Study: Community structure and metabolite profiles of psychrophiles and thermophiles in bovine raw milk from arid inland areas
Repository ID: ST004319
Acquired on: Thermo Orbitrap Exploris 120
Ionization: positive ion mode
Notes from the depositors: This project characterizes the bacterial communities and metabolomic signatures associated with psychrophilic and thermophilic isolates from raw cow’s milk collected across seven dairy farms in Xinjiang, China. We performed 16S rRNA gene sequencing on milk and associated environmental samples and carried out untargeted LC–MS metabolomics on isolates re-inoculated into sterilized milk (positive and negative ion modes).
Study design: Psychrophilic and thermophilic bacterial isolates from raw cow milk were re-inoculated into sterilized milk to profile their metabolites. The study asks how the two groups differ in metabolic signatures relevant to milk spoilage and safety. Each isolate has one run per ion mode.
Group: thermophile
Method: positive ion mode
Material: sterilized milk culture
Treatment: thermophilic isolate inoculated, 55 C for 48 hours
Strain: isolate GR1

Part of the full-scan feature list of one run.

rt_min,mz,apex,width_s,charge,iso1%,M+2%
7.02,763.3797,2.1e5,3,-,-,-
7.02,110.5186,1.9e5,10,-,-,-
7.02,158.1543,1.8e5,18,-,-,-
7.02,298.2747,1.5e5,3,-,-,-
7.03,139.0029,3.7e5,2,-,-,-
7.03,843.8139,3.3e5,7,-,-,-
7.03,163.9910,3.1e5,22,-,-,-
7.03,560.3042,2.5e5,3,2,92,-
7.03,645.9655,2.3e5,6,-,-,-
7.03,591.4996,2.2e5,14,-,-,-
7.03,880.7495,1.6e5,3,-,-,-
7.03,249.1015,2.5e5,1,-,-,-
7.03,410.4730,1.9e5,12,-,-,-
7.03,741.0269,1.7e5,3,-,-,-
7.03,668.1788,1.6e5,1,-,-,-
7.04,412.3667,2.0e5,16,-,-,-
7.04,111.5218,3.1e5,2,-,-,-
7.04,450.2978,1.5e5,2,-,-,-
7.05,385.0691,3.3e5,2,-,-,-
7.05,664.5167,2.8e5,4,-,-,-
7.05,600.5079,1.9e5,9,-,-,-
7.05,409.4409,1.5e5,2,-,-,-
7.05,777.5724,2.7e5,6,-,-,-
7.05,780.5733,2.7e5,3,-,-,-
7.05,757.5575,2.3e5,3,-,-,-
7.05,780.9726,2.3e5,1,-,-,-
7.05,369.3930,2.3e5,14,-,-,-
7.05,370.4054,2.2e5,6,-,-,-
7.05,816.9916,2.0e5,5,-,-,-
7.05,284.3318,1.9e5,5,-,-,-
7.05,468.2768,1.6e5,1,-,-,-
7.05,760.5853,1.5e5,1,-,-,-
7.06,765.6164,2.3e5,17,-,-,-
7.06,697.4455,1.6e5,3,-,-,-
7.06,778.3579,3.0e5,1,-,-,-
7.06,355.2464,2.9e5,7,-,-,-
7.06,429.3737,2.5e5,8,-,-,-
7.06,946.7448,2.4e5,4,-,-,-
7.06,658.4766,2.2e5,4,-,-,-
7.06,398.3414,2.0e5,3,-,-,-
7.06,226.1808,1.9e5,24,-,-,-
7.06,155.9940,1.8e5,5,-,-,-
7.06,291.1238,1.7e5,2,-,-,-
7.07,319.3005,3.4e5,4,-,-,-
7.07,862.2332,3.2e5,5,-,-,-
7.07,848.6090,2.7e5,4,-,-,-
7.07,452.3953,2.2e5,8,-,-,-
7.07,527.3998,2.2e5,6,-,-,-
7.07,971.7094,2.1e5,6,-,-,-
7.07,207.0181,1.8e5,4,-,-,-
7.07,215.1260,1.7e5,11,-,-,-
7.07,133.1017,3.6e5,2,-,-,-
7.07,351.1810,3.5e5,3,-,-,-
7.07,575.3779,3.2e5,4,-,-,-
7.07,457.3512,2.8e5,19,-,-,-
7.07,974.7744,2.8e5,4,1,62,-
7.07,523.2469,2.8e5,2,-,-,-
7.07,844.8060,2.6e5,9,-,-,-
7.07,543.3441,2.4e5,2,-,-,-
7.07,764.6115,2.3e5,10,-,-,-
7.07,779.5519,2.2e5,2,-,-,-
7.07,467.2806,2.1e5,2,-,-,-
7.07,864.4157,1.9e5,2,-,-,-
7.07,748.6145,1.8e5,7,-,-,-
7.07,785.0498,1.8e5,4,-,-,-
7.07,221.1908,1.5e5,2,-,-,-
7.08,189.1126,3.2e5,2,-,-,-
7.08,254.2485,3.1e5,5,-,-,-
7.08,517.4241,3.0e5,15,-,-,-
7.08,585.2152,2.8e5,2,-,-,-
7.08,311.1357,2.4e5,2,-,-,-
7.08,614.4491,2.4e5,8,-,-,-
7.08,458.2848,1.9e5,1,-,-,-
7.08,399.3091,1.7e5,2,-,-,-
7.08,844.4071,2.4e5,5,-,-,-
7.08,839.2175,2.0e5,2,-,-,-
7.08,856.6150,1.8e5,3,-,-,-
7.08,124.0931,1.6e5,7,-,-,-
7.08,860.0193,2.9e5,3,-,-,-
7.09,536.3577,3.1e5,22,-,-,-
7.09,971.2080,2.7e5,6,-,-,-
7.09,388.3584,2.7e5,7,-,-,-
7.09,840.5959,2.1e5,3,-,-,-
7.09,575.4145,1.6e5,6,-,-,-
7.10,394.3174,3.4e5,7,-,-,-
7.10,778.5636,3.4e5,8,-,-,-
7.10,782.9561,3.0e5,6,-,-,-
7.10,339.2326,2.8e5,3,-,-,-
7.10,858.6268,2.4e5,1,-,-,-
7.10,859.4176,2.1e5,2,-,-,-
7.10,864.8102,2.1e5,1,-,-,-
7.10,412.4524,2.1e5,10,-,-,-
7.10,616.5025,2.0e5,11,-,-,-
7.10,576.5079,2.0e5,14,-,-,-
7.10,619.4038,2.0e5,5,-,-,-
7.10,855.0205,1.7e5,2,-,-,-
7.10,213.1142,1.7e5,4,-,-,-
7.10,730.5391,1.5e5,4,-,-,-
7.10,541.3725,3.6e5,2,-,-,-
7.10,421.7336,2.6e5,14,-,-,-
